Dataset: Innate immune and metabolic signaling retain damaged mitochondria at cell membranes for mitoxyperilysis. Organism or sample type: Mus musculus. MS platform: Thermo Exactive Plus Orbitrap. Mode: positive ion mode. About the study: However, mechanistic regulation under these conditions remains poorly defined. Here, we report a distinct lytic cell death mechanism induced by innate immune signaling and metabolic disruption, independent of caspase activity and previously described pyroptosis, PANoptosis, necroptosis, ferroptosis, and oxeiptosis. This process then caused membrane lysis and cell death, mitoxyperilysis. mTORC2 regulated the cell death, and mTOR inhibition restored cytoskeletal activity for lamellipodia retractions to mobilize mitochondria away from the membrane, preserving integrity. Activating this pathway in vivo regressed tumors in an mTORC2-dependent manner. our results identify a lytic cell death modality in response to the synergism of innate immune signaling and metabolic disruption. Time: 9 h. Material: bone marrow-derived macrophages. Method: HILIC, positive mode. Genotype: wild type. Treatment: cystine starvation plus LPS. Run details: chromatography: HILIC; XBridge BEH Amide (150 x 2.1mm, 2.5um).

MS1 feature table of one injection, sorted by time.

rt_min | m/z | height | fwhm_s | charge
17.30 | 257.9878 | 3.0e5 | 16 | -
17.30 | 90.6390 | 2.7e5 | 32 | -
17.30 | 123.0027 | 2.3e5 | 20 | -
17.30 | 689.9831 | 1.8e5 | 18 | -
17.34 | 738.0487 | 2.5e6 | 25 | 1
17.34 | 246.0318 | 2.3e6 | 20 | 1
17.34 | 820.0512 | 2.0e6 | 23 | 1
17.34 | 245.0626 | 1.3e6 | 11 | -
17.34 | 183.0739 | 1.2e6 | 11 | -
17.34 | 488.1341 | 8.3e5 | 11 | -
17.34 | 229.0791 | 6.0e5 | 9 | -
17.34 | 365.0719 | 4.5e5 | 16 | -
17.34 | 349.0471 | 3.6e5 | 9 | -
17.34 | 267.0444 | 2.9e5 | 7 | -
17.34 | 633.0800 | 2.5e5 | 11 | -
17.34 | 431.0504 | 2.4e5 | 9 | -
17.34 | 422.1048 | 2.3e5 | 16 | -
17.34 | 795.5063 | 2.0e5 | 22 | -
17.37 | 104.1069 | 1.1e6 | 9 | -
17.37 | 205.0556 | 1.1e6 | 7 | -
17.37 | 173.0296 | 8.0e5 | 14 | -
17.37 | 369.0611 | 7.6e5 | 7 | -
17.37 | 337.0350 | 6.9e5 | 9 | -
17.37 | 387.0717 | 4.6e5 | 16 | -
17.37 | 301.1402 | 2.8e5 | 16 | -
17.41 | 790.0403 | 2.6e6 | 11 | -
17.41 | 216.0215 | 2.6e6 | 11 | -
17.41 | 872.0424 | 1.9e6 | 11 | -
17.41 | 816.5287 | 1.1e6 | 9 | -
17.41 | 357.0609 | 9.7e5 | 11 | -
17.41 | 898.5318 | 9.4e5 | 9 | -
17.41 | 344.0794 | 7.5e5 | 9 | -
17.41 | 857.5287 | 7.1e5 | 11 | -
17.41 | 708.5297 | 6.3e5 | 16 | -
17.41 | 734.5261 | 5.9e5 | 13 | -
17.41 | 322.1864 | 5.7e5 | 13 | -
17.41 | 374.0898 | 4.8e5 | 9 | -
17.41 | 817.0291 | 4.6e5 | 13 | -
17.41 | 327.0506 | 4.6e5 | 9 | -
17.41 | 104.9638 | 4.0e5 | 18 | -
